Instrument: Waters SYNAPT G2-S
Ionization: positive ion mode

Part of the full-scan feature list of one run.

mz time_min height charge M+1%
780.243 1.80 1.7e2 - -
310.198 1.80 1.6e2 - -
611.180 1.82 4.0e2 - -
258.279 1.82 2.9e2 - -
542.565 1.82 1.6e2 - -
213.111 1.82 1.5e2 - -
401.215 1.82 1.4e2 - -
833.245 1.84 3.7e2 - -
375.213 1.84 3.1e2 - -
359.242 1.84 1.6e2 - -
335.343 1.84 1.4e2 - -
834.248 1.85 3.5e2 - -
612.181 1.85 2.8e2 - -
320.292 1.85 1.2e2 - -
359.238 1.87 3.5e2 - -
338.965 1.87 2.7e2 - -
209.172 1.87 1.7e2 - -
143.019 1.87 1.6e2 - -
139.914 1.87 1.6e2 - -
715.158 1.87 1.6e2 - -
355.068 1.87 1.5e2 - -
273.165 1.87 1.4e2 - -
659.483 1.87 1.2e2 - -
687.202 1.89 3.0e2 - -
324.985 1.89 1.4e2 - -
725.515 1.89 1.3e2 - -
280.095 1.92 2.0e2 - -
402.407 1.92 2.0e2 - -
230.249 1.92 1.4e2 - -
203.062 1.92 1.4e2 - -
637.463 1.92 1.3e2 - -
550.618 1.93 3.3e2 - -
694.179 1.93 2.1e2 - -
731.135 1.95 1.4e2 - -
663.445 1.97 2.1e2 - -
536.161 1.97 1.4e2 - -
487.505 1.99 4.1e2 1 35
100.024 1.99 1.4e2 - -
182.998 2.00 1.4e2 - -
382.995 2.00 1.3e2 - -
800.259 2.02 2.3e2 - -
420.968 2.02 1.9e2 - -
658.507 2.02 1.2e2 - -
226.010 2.04 3.5e2 - -
801.246 2.04 2.9e2 - -
175.133 2.04 2.2e2 - -
332.306 2.04 1.4e2 - -
753.209 2.04 1.4e2 - -
526.429 2.04 1.3e2 - -
760.205 2.05 2.4e2 - -
327.076 2.05 1.8e2 - -
170.129 2.07 3.4e2 - -
287.040 2.09 2.5e2 - -
273.168 2.09 2.4e2 - -
143.040 2.09 1.9e2 - -
272.150 2.09 1.4e2 - -
516.544 2.11 1.7e2 - -
760.224 2.12 4.5e2 - -
213.113 2.12 2.2e2 - -
181.170 2.12 2.1e2 - -
359.233 2.12 1.7e2 - -
286.336 2.12 1.3e2 - -
780.144 2.12 1.3e2 - -
231.123 2.12 1.2e2 - -
241.272 2.14 2.2e2 - -
271.165 2.14 2.2e2 - -
258.275 2.14 1.8e2 - -
681.489 2.14 1.7e2 - -
368.424 2.14 1.4e2 - -
125.071 2.14 1.3e2 - -
169.133 2.16 3.0e2 - -
242.986 2.16 2.6e2 - -
762.217 2.16 2.2e2 - -
551.631 2.16 1.8e2 - -
280.098 2.16 1.6e2 - -
214.953 2.16 1.5e2 - -
355.286 2.16 1.5e2 - -
173.079 2.16 1.5e2 - -
195.122 2.16 1.4e2 - -
526.426 2.16 1.4e2 - -
126.054 2.19 3.9e2 - -
516.537 2.19 3.5e2 - -
570.597 2.19 1.8e2 - -
112.895 2.19 1.3e2 - -
243.019 2.19 1.2e2 - -
759.209 2.20 4.3e2 - -
283.170 2.20 1.7e2 - -
802.248 2.20 1.5e2 - -
711.206 2.22 3.8e2 - -
242.983 2.22 2.8e2 - -
836.235 2.22 2.0e2 - -
101.020 2.22 1.5e2 - -
703.503 2.22 1.5e2 - -
335.341 2.24 1.5e2 - -
286.039 2.24 1.5e2 - -
281.049 2.24 1.4e2 - -
227.009 2.25 3.1e2 - -
413.265 2.25 1.6e2 - -
258.998 2.25 1.3e2 - -
309.010 2.27 1.8e2 - -
420.971 2.29 1.6e2 - -
242.283 2.29 1.5e2 - -
348.325 2.31 2.8e2 - -
125.020 2.31 2.1e2 - -
324.987 2.31 1.4e2 - -
761.206 2.32 2.5e2 - -
536.164 2.32 1.7e2 - -
116.986 2.32 1.2e2 - -
834.227 2.34 3.9e2 - -
262.982 2.34 2.4e2 - -
161.040 2.34 1.9e2 - -
399.249 2.34 1.6e2 - -
763.214 2.34 1.6e2 - -
241.989 2.36 2.9e2 - -
388.394 2.36 2.5e2 - -
710.195 2.37 4.2e2 - -
801.235 2.37 2.6e2 - -
832.224 2.37 2.2e2 - -
612.179 2.37 2.0e2 - -
195.185 2.37 1.6e2 - -
242.981 2.37 1.5e2 - -
346.312 2.37 1.4e2 - -
170.080 2.37 1.2e2 - -
389.396 2.39 1.2e2 - -
601.438 2.39 1.2e2 - -
759.205 2.41 3.4e2 - -
207.122 2.41 1.6e2 - -
198.973 2.41 1.2e2 - -
102.010 2.43 1.4e2 - -
182.999 2.43 1.3e2 - -
376.360 2.43 1.3e2 - -
801.245 2.45 3.3e2 - -
144.102 2.45 2.8e2 - -
187.124 2.45 2.5e2 - -
230.141 2.45 1.6e2 - -
760.199 2.45 1.2e2 - -
241.271 2.47 2.0e2 - -
286.336 2.49 2.2e2 - -
779.147 2.51 1.4e2 - -
203.063 2.51 1.3e2 - -
133.064 2.52 2.3e2 - -
100.024 2.52 1.3e2 - -
800.245 2.54 3.1e2 - -
278.950 2.54 1.9e2 - -
759.228 2.57 3.6e2 - -
207.124 2.57 2.9e2 - -
487.508 2.57 2.5e2 - -
752.236 2.57 2.1e2 - -
663.454 2.57 1.3e2 - -
413.264 2.59 1.6e2 - -
614.482 2.59 1.4e2 - -
158.154 2.61 2.3e2 - -
368.422 2.61 1.7e2 - -
227.002 2.61 1.3e2 - -
388.390 2.63 3.5e2 - -
242.980 2.63 1.5e2 - -
335.341 2.63 1.5e2 - -
482.403 2.63 1.3e2 - -
687.198 2.64 3.5e2 1 48
242.984 2.64 2.0e2 - -
322.995 2.64 1.5e2 - -
570.596 2.64 1.5e2 - -
703.503 2.64 1.3e2 - -
307.015 2.66 2.4e2 - -
760.226 2.68 3.0e2 - -
215.125 2.68 1.8e2 - -
166.098 2.68 1.6e2 - -
281.050 2.69 1.8e2 - -
536.163 2.69 1.7e2 - -
167.153 2.69 1.2e2 - -
161.041 2.69 1.2e2 - -
171.149 2.72 3.8e2 - -
112.113 2.72 1.3e2 - -
181.170 2.74 3.5e2 - -
258.278 2.74 3.2e2 - -
226.190 2.74 2.2e2 - -
681.492 2.74 1.5e2 - -
170.067 2.74 1.4e2 - -
239.148 2.74 1.2e2 - -
612.178 2.76 2.5e2 - -
836.233 2.76 1.9e2 - -
694.179 2.76 1.9e2 - -
348.321 2.76 1.8e2 - -
287.042 2.76 1.2e2 - -
301.017 2.77 2.7e2 - -
286.044 2.77 2.6e2 - -
102.968 2.77 1.9e2 - -
324.988 2.77 1.7e2 - -
111.092 2.77 1.4e2 - -
515.543 2.79 3.9e2 - -
198.977 2.79 2.6e2 - -
715.158 2.79 2.4e2 - -
402.406 2.79 1.3e2 - -
780.153 2.81 2.7e2 - -
241.273 2.81 2.6e2 - -
207.122 2.81 2.3e2 - -
376.353 2.81 1.6e2 - -
779.136 2.81 1.5e2 - -
278.952 2.81 1.3e2 - -
537.164 2.81 1.2e2 - -
